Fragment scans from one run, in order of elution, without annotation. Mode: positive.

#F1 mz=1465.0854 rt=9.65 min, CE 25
184.0728 <100> / 185.0764 <11> / 759.5717 <5>

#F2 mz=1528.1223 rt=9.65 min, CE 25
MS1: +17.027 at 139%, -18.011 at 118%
86.0968 <6> / 184.0729 <100> / 198.0886 <4> / 758.5674 <5> / 770.5699 <6> / 1528.1151 <4>

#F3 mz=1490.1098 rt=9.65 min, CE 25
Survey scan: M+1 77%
184.0729 <100> / 732.5526 <12> / 758.5677 <12>

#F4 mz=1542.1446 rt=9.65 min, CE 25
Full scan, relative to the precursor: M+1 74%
184.0728 <100> / 758.5677 <11> / 784.5833 <11>

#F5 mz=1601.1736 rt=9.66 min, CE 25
86.0968 <4> / 184.0729 <100> / 185.0765 <6> / 784.5837 <5> / 785.5872 <5> / 816.5886 <5> /
817.5916 <6>

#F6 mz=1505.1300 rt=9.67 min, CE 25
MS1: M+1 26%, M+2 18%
184.0729 <100> / 185.0765 <7> / 746.5684 <4> / 747.5718 <4> / 758.5680 <5> / 759.5715 <5> /
1505.1318 <4>

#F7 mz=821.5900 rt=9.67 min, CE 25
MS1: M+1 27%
86.0968 <4> / 184.0729 <100> / 185.0766 <13> / 821.5880 <6>

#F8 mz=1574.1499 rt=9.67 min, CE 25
86.0968 <4> / 184.0728 <100> / 758.5677 <9> / 816.5883 <9>

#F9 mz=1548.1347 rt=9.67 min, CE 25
184.0728 <100> / 758.5676 <9> / 790.5726 <9>

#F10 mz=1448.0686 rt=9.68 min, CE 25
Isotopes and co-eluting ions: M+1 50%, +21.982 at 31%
184.0729 <100> / 758.5677 <20>

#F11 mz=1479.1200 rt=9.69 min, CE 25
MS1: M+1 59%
184.0728 <100> / 185.0764 <7> / 720.5526 <6> / 721.5562 <5> / 758.5677 <5> / 759.5714 <5> /
1479.1165 <4>

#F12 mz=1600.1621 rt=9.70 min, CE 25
86.0968 <4> / 184.0728 <100> / 784.5834 <10> / 816.5883 <11>

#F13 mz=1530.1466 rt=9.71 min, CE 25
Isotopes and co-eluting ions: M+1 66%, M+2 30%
184.0728 <100> / 746.5679 <9> / 784.5832 <10>

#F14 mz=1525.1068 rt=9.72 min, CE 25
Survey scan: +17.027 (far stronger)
184.0728 <100> / 185.0765 <7> / 784.5835 <5> / 785.5869 <5>

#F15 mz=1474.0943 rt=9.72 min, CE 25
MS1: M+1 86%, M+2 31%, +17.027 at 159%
184.0728 <100> / 690.5422 <6> / 784.5837 <11>

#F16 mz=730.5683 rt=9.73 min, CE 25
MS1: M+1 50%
184.0729 <100>

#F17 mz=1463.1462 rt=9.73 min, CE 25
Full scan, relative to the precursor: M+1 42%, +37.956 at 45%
184.0728 <100> / 705.5872 <5> / 758.5674 <10>

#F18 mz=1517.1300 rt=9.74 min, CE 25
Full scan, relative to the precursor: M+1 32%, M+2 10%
184.0728 <100> / 185.0764 <7> / 758.5677 <8> / 759.5712 <8>

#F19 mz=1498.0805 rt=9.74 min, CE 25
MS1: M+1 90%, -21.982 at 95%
184.0729 <100> / 758.5677 <17>

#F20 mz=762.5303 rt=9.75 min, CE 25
164.0080 <5> / 184.0729 <100> / 185.0765 <10> / 186.0775 <10> / 577.5180 <28> / 621.4841 <9>

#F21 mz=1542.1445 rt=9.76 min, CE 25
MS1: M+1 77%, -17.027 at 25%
184.0728 <100> / 758.5676 <12> / 784.5833 <11>

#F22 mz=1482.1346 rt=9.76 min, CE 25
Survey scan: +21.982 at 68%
184.0727 <100> / 690.5417 <7> / 792.5880 <14>

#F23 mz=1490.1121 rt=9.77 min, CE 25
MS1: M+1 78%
184.0728 <100> / 732.5525 <9> / 758.5676 <10>

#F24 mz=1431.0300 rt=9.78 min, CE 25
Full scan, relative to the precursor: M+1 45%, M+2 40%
184.0729 <100> / 185.0764 <7> / 313.2730 <17> / 314.2763 <5> / 549.4867 <44> / 550.4900 <36> /
599.5020 <42> / 600.5055 <40> / 690.5414 <13> / 691.5450 <13>

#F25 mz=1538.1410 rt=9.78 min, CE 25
184.0728 <100> / 746.5681 <6> / 792.5883 <12>

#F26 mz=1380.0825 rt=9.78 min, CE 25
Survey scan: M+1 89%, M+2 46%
184.0728 <100> / 549.4869 <4> / 690.5418 <24>

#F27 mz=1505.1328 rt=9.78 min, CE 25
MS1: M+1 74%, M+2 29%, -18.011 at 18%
184.0728 <100> / 185.0764 <7> / 720.5523 <4> / 784.5833 <4> / 785.5868 <5> / 1505.1313 <5>

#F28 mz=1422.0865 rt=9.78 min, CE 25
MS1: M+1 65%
184.0728 <100> / 690.5421 <11> / 732.5526 <12>

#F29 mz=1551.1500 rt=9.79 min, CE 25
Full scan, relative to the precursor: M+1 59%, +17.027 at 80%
184.0728 <100> / 185.0764 <6> / 792.5887 <6> / 793.5922 <7>

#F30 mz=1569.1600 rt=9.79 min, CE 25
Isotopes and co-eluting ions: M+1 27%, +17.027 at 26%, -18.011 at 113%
86.0968 <4> / 184.0728 <100> / 185.0764 <7> / 784.5833 <12> / 785.5869 <12>

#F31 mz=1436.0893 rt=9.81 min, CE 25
184.0728 <100> / 690.5421 <8> / 720.5525 <5> / 746.5680 <9>

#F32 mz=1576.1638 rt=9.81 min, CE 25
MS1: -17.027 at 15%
184.0728 <100> / 784.5833 <7> / 792.5886 <13>

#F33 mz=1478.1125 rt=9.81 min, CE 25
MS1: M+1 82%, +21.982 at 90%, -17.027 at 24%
184.0728 <100> / 720.5525 <9> / 758.5677 <9>

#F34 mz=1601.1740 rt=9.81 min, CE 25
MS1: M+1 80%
86.0968 <4> / 184.0729 <100> / 185.0765 <6> / 792.5886 <4> / 793.5922 <4>

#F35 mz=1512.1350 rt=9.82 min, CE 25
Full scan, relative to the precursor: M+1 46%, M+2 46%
184.0728 <100> / 720.5525 <8> / 792.5883 <14>

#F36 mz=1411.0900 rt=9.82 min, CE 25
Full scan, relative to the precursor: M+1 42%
184.0728 <100> / 185.0764 <7> / 690.5421 <6> / 691.5452 <6> / 720.5527 <7> / 721.5558 <7> /
1411.0901 <4>

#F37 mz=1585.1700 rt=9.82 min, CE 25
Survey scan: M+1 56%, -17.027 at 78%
86.0968 <4> / 184.0728 <100> / 185.0764 <6> / 792.5884 <11> / 793.5919 <11>

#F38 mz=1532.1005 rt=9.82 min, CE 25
184.0729 <100> / 185.0765 <7> / 339.2888 <11> / 625.5175 <46> / 792.5884 <7>

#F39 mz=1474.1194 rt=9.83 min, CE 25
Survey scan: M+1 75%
184.0729 <100> / 690.5419 <9> / 784.5833 <10>

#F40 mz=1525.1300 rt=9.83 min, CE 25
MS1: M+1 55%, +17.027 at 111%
184.0728 <100> / 185.0764 <6> / 792.5886 <4> / 793.5922 <5>

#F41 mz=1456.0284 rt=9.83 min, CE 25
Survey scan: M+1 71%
184.0728 <100> / 313.2729 <17> / 339.2887 <9> / 549.4866 <31> / 575.5020 <73> / 599.5019 <60> /
625.5173 <37> / 690.5412 <17>

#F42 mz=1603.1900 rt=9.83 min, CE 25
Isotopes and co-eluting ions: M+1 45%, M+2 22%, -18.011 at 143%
184.0728 <100> / 185.0764 <7> / 784.5836 <4> / 818.6041 <7> / 819.6075 <8>

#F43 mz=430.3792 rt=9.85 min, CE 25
164.0829 <14> / 165.0907 <23> / 166.0948 <1> / 205.1220 <5> / 430.3793 <100>

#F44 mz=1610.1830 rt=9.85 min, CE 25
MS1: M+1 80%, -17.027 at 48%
184.0728 <100> / 792.5884 <10> / 818.6041 <10>

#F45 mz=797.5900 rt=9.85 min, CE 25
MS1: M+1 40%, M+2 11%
184.0728 <100> / 185.0764 <14> / 797.5877 <6>

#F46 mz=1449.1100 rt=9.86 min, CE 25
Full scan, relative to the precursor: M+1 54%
184.0728 <100> / 185.0764 <7> / 690.5420 <4> / 758.5676 <4> / 759.5710 <5>

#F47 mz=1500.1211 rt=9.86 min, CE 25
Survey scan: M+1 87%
184.0728 <100> / 716.5577 <8> / 784.5834 <12>

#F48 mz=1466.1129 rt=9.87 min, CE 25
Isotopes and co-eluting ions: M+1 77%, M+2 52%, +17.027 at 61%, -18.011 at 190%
184.0728 <100> / 720.5522 <11> / 746.5676 <11> / 1466.1128 <5>

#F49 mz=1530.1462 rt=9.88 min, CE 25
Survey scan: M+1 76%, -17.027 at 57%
184.0727 <100> / 746.5679 <11> / 784.5831 <11>

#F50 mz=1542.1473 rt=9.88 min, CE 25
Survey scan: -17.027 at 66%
184.0728 <100> / 758.5678 <11> / 784.5834 <11>

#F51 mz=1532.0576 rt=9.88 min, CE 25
184.0729 <100> / 185.0765 <9> / 339.2888 <11> / 625.5174 <44> / 747.5716 <5> / 766.5693 <5> /
785.5870 <5>

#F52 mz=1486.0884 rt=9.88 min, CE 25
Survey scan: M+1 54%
184.0728 <100> / 720.5522 <11> / 766.5726 <6>

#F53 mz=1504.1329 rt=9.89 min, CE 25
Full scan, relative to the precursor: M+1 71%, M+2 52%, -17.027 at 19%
184.0728 <100> / 720.5523 <4> / 746.5681 <8> / 758.5677 <8> / 784.5833 <4> / 1504.1294 <4>

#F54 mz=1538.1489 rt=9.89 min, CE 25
184.0728 <100> / 746.5683 <6> / 792.5887 <9> / 818.6044 <5>

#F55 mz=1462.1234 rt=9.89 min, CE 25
184.0728 <100> / 716.5576 <11> / 746.5679 <13>

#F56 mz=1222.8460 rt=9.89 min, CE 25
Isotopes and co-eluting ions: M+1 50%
219.1740 <5> / 563.2260 <21> / 619.2903 <11> / 675.3534 <14> / 729.2883 <11> / 731.4136 <17> /
785.3484 <7> / 787.4761 <6> / 899.6063 <5> / 1222.8469 <100>

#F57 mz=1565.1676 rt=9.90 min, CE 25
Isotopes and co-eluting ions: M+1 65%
184.0728 <100> / 185.0764 <6> / 746.5677 <4> / 818.6039 <7> / 819.6073 <8>

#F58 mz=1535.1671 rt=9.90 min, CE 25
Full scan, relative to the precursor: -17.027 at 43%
184.0728 <100> / 185.0764 <7> / 818.6039 <7> / 819.6072 <8>

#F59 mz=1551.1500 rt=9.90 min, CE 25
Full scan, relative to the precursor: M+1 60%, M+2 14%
184.0728 <100> / 185.0764 <6> / 766.5729 <4> / 767.5760 <4> / 784.5833 <6> / 785.5870 <6>

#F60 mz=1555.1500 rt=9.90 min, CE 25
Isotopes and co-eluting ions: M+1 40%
86.0967 <4> / 184.0728 <100> / 185.0764 <7> / 746.5704 <5> / 747.5739 <5> / 808.5834 <5> /
809.5864 <5>

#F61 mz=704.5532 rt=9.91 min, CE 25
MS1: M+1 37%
184.0728 <100>

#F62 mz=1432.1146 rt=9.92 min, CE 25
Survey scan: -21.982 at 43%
184.0728 <100> / 716.5573 <24>

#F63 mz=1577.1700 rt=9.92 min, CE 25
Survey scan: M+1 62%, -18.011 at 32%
184.0728 <100> / 185.0765 <6>

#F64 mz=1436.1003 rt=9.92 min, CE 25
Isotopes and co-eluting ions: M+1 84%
184.0728 <100> / 690.5420 <6> / 716.5576 <4> / 720.5536 <5> / 746.5678 <8> / 1436.1052 <4>

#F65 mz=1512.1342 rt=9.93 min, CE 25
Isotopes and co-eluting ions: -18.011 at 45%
184.0727 <100> / 746.5676 <13> / 766.5724 <12>

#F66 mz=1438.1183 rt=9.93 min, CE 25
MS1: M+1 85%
184.0727 <100> / 692.5571 <14> / 746.5676 <8> / 1438.1171 <4>

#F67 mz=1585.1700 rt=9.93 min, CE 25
184.0728 <100> / 185.0764 <6> / 818.6041 <6> / 819.6069 <7>

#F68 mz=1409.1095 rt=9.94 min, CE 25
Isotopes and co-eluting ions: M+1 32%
184.0728 <100> / 185.0764 <7> / 692.5574 <10> / 693.5607 <9> / 716.5576 <5> / 717.5607 <5> /
1409.1101 <4>

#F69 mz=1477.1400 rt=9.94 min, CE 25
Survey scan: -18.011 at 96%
184.0728 <100> / 185.0764 <8> / 692.5575 <7> / 693.5608 <6> / 785.5870 <4> / 1477.1359 <4>

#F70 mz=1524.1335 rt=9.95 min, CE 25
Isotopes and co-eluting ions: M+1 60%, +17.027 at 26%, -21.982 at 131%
184.0728 <100> / 758.5677 <9> / 766.5725 <8>

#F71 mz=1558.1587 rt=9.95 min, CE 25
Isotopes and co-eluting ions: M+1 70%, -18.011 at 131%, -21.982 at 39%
184.0728 <100> / 185.0765 <4> / 766.5725 <6> / 792.5884 <7>

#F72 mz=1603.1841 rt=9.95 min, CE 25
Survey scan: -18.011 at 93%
184.0728 <100> / 185.0765 <7> / 818.6041 <5> / 819.6075 <6>

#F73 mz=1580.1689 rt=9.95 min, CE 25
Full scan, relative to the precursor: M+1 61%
184.0728 <100> / 746.5676 <8> / 834.5985 <9>

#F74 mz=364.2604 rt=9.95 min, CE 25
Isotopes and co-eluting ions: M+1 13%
266.2835 <76> / 364.2599 <100>

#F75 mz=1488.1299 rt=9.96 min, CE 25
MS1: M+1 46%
184.0728 <100> / 742.5731 <8> / 746.5679 <8>

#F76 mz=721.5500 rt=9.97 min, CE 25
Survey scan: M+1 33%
184.0728 <100> / 185.0764 <19> / 186.0774 <6> / 721.5598 <5>

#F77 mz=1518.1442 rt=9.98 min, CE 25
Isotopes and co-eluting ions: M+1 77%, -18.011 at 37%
184.0728 <100> / 746.5681 <11> / 772.5835 <11>

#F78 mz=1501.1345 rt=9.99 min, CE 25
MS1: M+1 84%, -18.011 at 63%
184.0728 <100> / 185.0765 <7> / 716.5579 <5> / 717.5609 <4> / 784.5834 <5> / 785.5867 <5>

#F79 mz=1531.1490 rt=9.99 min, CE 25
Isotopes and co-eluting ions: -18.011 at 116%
184.0728 <100> / 185.0764 <6> / 746.5681 <5> / 747.5715 <5> / 784.5835 <5> / 785.5871 <5>

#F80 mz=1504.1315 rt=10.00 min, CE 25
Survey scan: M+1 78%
184.0728 <100> / 746.5679 <10> / 758.5676 <10>

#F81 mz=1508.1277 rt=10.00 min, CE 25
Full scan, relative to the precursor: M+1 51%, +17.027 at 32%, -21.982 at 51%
184.0728 <100> / 716.5577 <7> / 792.5887 <9>

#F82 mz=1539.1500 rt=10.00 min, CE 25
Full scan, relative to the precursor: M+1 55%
184.0728 <100> / 185.0764 <6> / 746.5684 <5> / 747.5717 <5> / 792.5887 <5> / 793.5923 <5>

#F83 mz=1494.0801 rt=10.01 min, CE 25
184.0728 <100> / 185.0764 <7> / 746.5677 <18> / 747.5708 <7>

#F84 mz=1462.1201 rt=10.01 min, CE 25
184.0728 <100> / 716.5575 <11> / 746.5678 <13>

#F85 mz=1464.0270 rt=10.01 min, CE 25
184.0728 <100> / 385.2728 <5> / 575.5025 <8> / 718.5720 <7> / 746.5681 <4>

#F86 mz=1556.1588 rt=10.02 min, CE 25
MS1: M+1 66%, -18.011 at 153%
184.0728 <100> / 746.5679 <6> / 772.5837 <5> / 784.5834 <5> / 810.5989 <7>

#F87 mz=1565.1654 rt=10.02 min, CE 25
184.0728 <100> / 185.0764 <6> / 772.5834 <5> / 773.5867 <5> / 792.5884 <5> / 793.5919 <5>

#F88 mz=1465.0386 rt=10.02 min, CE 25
184.0728 <100> / 185.0764 <8> / 575.5023 <5> / 718.5720 <5> / 719.5760 <4>

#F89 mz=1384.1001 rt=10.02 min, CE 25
184.0729 <100> / 692.5574 <25> / 1384.1082 <6>

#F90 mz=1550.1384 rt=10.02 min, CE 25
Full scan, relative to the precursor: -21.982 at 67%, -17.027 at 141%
184.0728 <100> / 385.2728 <4> / 758.5675 <5> / 792.5883 <5>

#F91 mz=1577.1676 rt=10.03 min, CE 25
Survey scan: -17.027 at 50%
184.0728 <100> / 185.0764 <6>

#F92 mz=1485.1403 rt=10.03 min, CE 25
184.0728 <100> / 185.0764 <7> / 692.5572 <4>

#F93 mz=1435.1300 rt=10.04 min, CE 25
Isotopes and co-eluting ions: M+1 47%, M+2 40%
184.0728 <100> / 185.0765 <8> / 716.5577 <4> / 717.5605 <5> / 718.5721 <8> / 719.5761 <8> /
1435.1272 <4>

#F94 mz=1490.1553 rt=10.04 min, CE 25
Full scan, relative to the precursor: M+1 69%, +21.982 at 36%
184.0728 <100> / 385.2728 <5> / 601.5178 <6> / 718.5723 <11> / 772.5835 <6>

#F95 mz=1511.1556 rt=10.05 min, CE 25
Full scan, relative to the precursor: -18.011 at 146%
184.0728 <100> / 185.0764 <8> / 718.5724 <7> / 719.5765 <6> / 793.5919 <4>

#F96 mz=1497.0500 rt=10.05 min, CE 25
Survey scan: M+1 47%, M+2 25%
93.0702 <4> / 95.0858 <5> / 184.0730 <30> / 279.2677 <7> / 364.2602 <44> / 365.2639 <12> /
385.2726 <100> / 386.2762 <41> / 607.5073 <7> / 608.5106 <6>

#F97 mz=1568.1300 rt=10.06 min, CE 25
86.0968 <4> / 184.0729 <100> / 185.0765 <5> / 784.5839 <6>

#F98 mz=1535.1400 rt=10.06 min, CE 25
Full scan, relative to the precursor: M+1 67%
184.0728 <100> / 185.0764 <8>

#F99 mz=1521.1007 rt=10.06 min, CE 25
184.0728 <100> / 185.0765 <10> / 747.5715 <4> / 772.5839 <7> / 773.5869 <8>

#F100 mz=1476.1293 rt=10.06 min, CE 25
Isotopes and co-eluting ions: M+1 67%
184.0728 <100> / 718.5724 <10> / 758.5678 <6>

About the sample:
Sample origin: Homo sapiens
Acquired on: ABI Sciex 6600 TripleTOF
Material: Cultured cells
Genotype: circLARP2 knockout
Strain: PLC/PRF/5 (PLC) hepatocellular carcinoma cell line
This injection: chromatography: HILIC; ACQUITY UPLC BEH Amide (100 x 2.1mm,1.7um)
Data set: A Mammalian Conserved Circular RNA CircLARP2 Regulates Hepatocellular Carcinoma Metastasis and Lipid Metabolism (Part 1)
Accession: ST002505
